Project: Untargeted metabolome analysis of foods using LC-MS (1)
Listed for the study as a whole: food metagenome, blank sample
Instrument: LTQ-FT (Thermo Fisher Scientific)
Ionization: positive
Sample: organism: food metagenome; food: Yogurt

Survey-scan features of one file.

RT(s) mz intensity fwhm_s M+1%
2258 964.069 3.6e4 37 -
2258 518.461 2.3e4 51 -
2263 876.441 2.4e5 23 156
2263 591.815 2.1e5 19 -
2263 484.259 1.6e5 19 50
2263 982.512 1.1e5 14 -
2263 801.599 9.2e4 23 -
2263 1024.314 5.9e4 24 -
2263 946.497 5.2e4 19 -
2263 249.207 1.3e4 32 -
2267 1012.766 3.0e5 23 -
2267 1012.516 2.7e5 23 101
2267 1013.267 1.8e5 23 -
2267 1012.269 1.4e5 23 -
2267 1024.492 8.3e4 47 -
2267 998.508 7.2e4 14 -
2267 1024.698 6.9e4 24 -
2267 1000.511 3.2e4 28 83
2271 1172.571 2.5e5 22 -
2271 1066.474 1.9e5 23 -
2271 533.740 1.5e5 27 55
2271 712.338 1.3e5 18 -
2271 1095.546 1.2e5 52 -
2271 652.404 9.4e4 13 -
2271 1096.294 9.0e4 33 -
2271 938.459 5.2e4 33 -
2271 1120.615 3.4e4 46 -
2276 972.253 1.4e5 18 -
2276 710.397 1.2e5 18 -
2276 938.258 8.1e4 27 -
2276 629.326 7.9e4 28 -
2276 972.004 7.8e4 29 65
2276 519.210 5.7e4 70 -
2276 612.644 5.4e4 89 -
2276 1095.306 4.6e4 70 -
2276 847.056 4.4e4 116 -
2276 671.865 4.3e4 18 -
2276 1122.352 4.1e4 23 -
2280 685.876 2.7e5 19 -
2280 1135.328 2.1e5 28 -
2280 660.329 1.8e5 14 -
2280 909.048 1.1e5 33 -
2280 1241.309 8.3e4 19 171
2280 908.647 8.1e4 33 -
2280 909.253 6.3e4 23 -
2280 490.784 6.1e4 14 -
2280 1000.283 5.7e4 19 -
2280 1124.120 4.5e4 93 -
2280 908.447 4.4e4 33 57
2280 844.419 3.8e4 89 -
2280 673.226 3.6e4 22 -
2280 563.834 2.4e4 52 -
2285 979.261 1.7e5 20 -
2285 616.981 1.6e5 15 -
2285 978.261 1.5e5 20 -
2285 1095.800 1.1e5 25 -
2285 245.186 1.0e5 19 -
2285 990.484 9.9e4 29 -
2285 908.847 8.4e4 33 -
2285 990.089 8.3e4 24 -
2285 990.282 7.0e4 24 -
2285 989.876 6.7e4 28 -
2285 1000.100 3.1e4 29 -
2295 998.507 1.1e5 24 -
2295 918.722 8.2e4 20 100
2295 667.005 2.6e4 43 93
2295 1032.507 2.3e4 52 -
2300 734.703 3.1e5 14 123
2300 772.420 2.9e5 24 -
2300 935.461 2.2e5 34 -
2300 935.656 1.4e5 34 -
2300 934.652 1.1e5 29 -
2300 779.381 7.2e4 29 -
2300 945.847 7.1e4 24 -
2300 918.971 6.2e4 20 -
2300 779.717 5.1e4 24 -
2300 562.070 4.3e4 118 -
2300 945.636 4.3e4 37 -
2300 946.045 4.2e4 34 -
2300 677.017 2.8e4 19 -
2305 510.286 2.6e5 14 -
2305 899.482 4.5e4 28 -
2305 945.432 4.2e4 19 -
2305 844.084 3.6e4 90 -
2310 489.785 2.7e5 19 58
2310 450.249 1.5e5 14 -
2310 716.366 5.9e4 19 -
2314 1018.231 2.3e5 32 -
2314 1017.979 2.3e5 32 83
2314 722.373 1.1e5 19 -
2314 1018.731 1.1e5 14 -
2314 611.792 4.7e4 23 68
2314 198.185 1.3e4 56 -
2319 951.732 2.3e5 27 -
2319 951.480 2.1e5 32 22
2319 851.924 1.5e5 18 86
2319 952.236 1.1e5 27 -
2319 951.231 1.1e5 23 -
2319 991.990 5.2e4 42 -
2319 1268.314 2.9e4 32 -
2319 249.206 1.4e4 175 -
2324 869.474 1.6e5 23 -
2324 446.733 7.2e4 18 41
2324 843.750 4.4e4 81 -
2324 964.819 4.1e4 108 -
2324 959.676 3.8e4 36 -
2328 661.330 1.8e5 47 98
2328 718.119 1.2e5 18 -
2328 717.297 1.1e5 23 -
2328 757.700 6.5e4 23 -
2328 883.140 2.2e4 32 -
2332 600.847 2.1e5 18 -
2332 909.955 1.9e5 38 -
2332 792.743 4.9e4 18 -
2332 676.334 3.2e4 18 105
2337 912.467 2.2e5 18 -
2337 759.388 5.9e4 14 -
2337 695.812 4.3e4 18 -
2337 1136.555 2.2e4 23 -
2341 955.974 2.8e5 19 93
2341 878.448 1.9e5 19 42
2341 540.609 1.6e5 19 98
2341 985.853 7.5e4 32 -
2341 614.737 4.5e4 65 -
2341 324.207 3.5e4 19 -
2341 1127.640 2.4e4 33 -
2341 805.396 2.1e4 32 -
2346 816.906 2.7e5 19 -
2346 684.394 2.4e5 19 41
2346 817.157 2.2e5 19 -
2346 826.348 1.8e5 15 -
2346 626.377 1.8e5 15 -
2346 816.654 1.4e5 24 -
2346 817.408 1.3e5 19 -
2346 480.248 1.2e5 19 -
2346 1028.481 1.2e5 19 -
2346 960.490 9.9e4 24 47
2346 1028.984 6.7e4 19 -
2346 1028.225 6.4e4 19 141
2346 843.411 3.5e4 94 60
2346 824.910 2.6e4 20 -
2346 613.692 2.5e4 47 -
2351 602.315 3.1e5 20 -
2351 789.123 2.4e5 24 -
2351 804.105 7.0e4 20 124
2351 894.438 2.6e4 24 -
2356 739.407 3.2e5 14 63
2356 739.154 2.0e5 14 144
2356 910.956 1.6e5 38 -
2356 693.343 1.5e5 14 -
2356 745.354 4.7e4 23 -
2361 685.884 6.8e4 14 -
2366 499.762 1.6e5 18 58
2366 1047.118 1.4e5 28 -
2366 930.171 1.1e5 13 -
2366 999.519 7.5e4 18 -
2366 731.887 7.3e4 18 -
2366 750.195 3.7e4 61 -
2366 847.051 3.3e4 47 -
2366 483.723 2.4e4 52 -
2366 482.099 1.6e4 70 -
2370 520.294 2.4e5 18 54
2370 870.431 2.2e5 23 65
2370 633.362 1.1e5 18 35
2370 870.177 9.4e4 18 -
2370 740.030 4.6e4 23 -
2370 521.711 4.2e4 33 -
2370 677.017 3.6e4 47 -
2370 673.218 2.7e4 55 -
2370 518.836 2.6e4 33 -
2370 759.038 2.6e4 51 -
2370 615.792 2.3e4 42 -
2370 460.343 1.8e4 23 -
2374 482.938 2.1e5 18 -
2374 1086.268 1.8e5 14 -
2374 1147.287 1.3e5 19 -
2374 523.262 1.0e5 14 -
2374 967.405 3.2e4 51 -
2374 1124.113 2.8e4 28 -
2379 848.423 2.7e5 19 57
2379 1005.512 1.5e5 19 -
2384 757.701 9.6e4 56 149
2384 689.372 9.2e4 14 -
2384 758.701 5.2e4 70 -
2384 266.232 1.1e4 37 -
2389 986.217 1.4e5 19 -
2389 598.778 1.3e5 19 -
2389 985.965 1.1e5 32 24
2389 985.713 5.8e4 32 97
2389 883.144 1.6e4 32 -
2393 789.436 2.6e5 14 59
2393 789.686 2.6e5 14 -
2393 790.185 9.5e4 14 -
2393 926.154 8.6e4 32 137
2393 945.499 8.6e4 14 83
2393 739.647 3.5e4 24 -
2398 628.273 2.7e5 18 56
2398 838.081 1.9e5 82 158
2398 344.255 8.1e4 18 -
2398 723.362 4.5e4 46 116
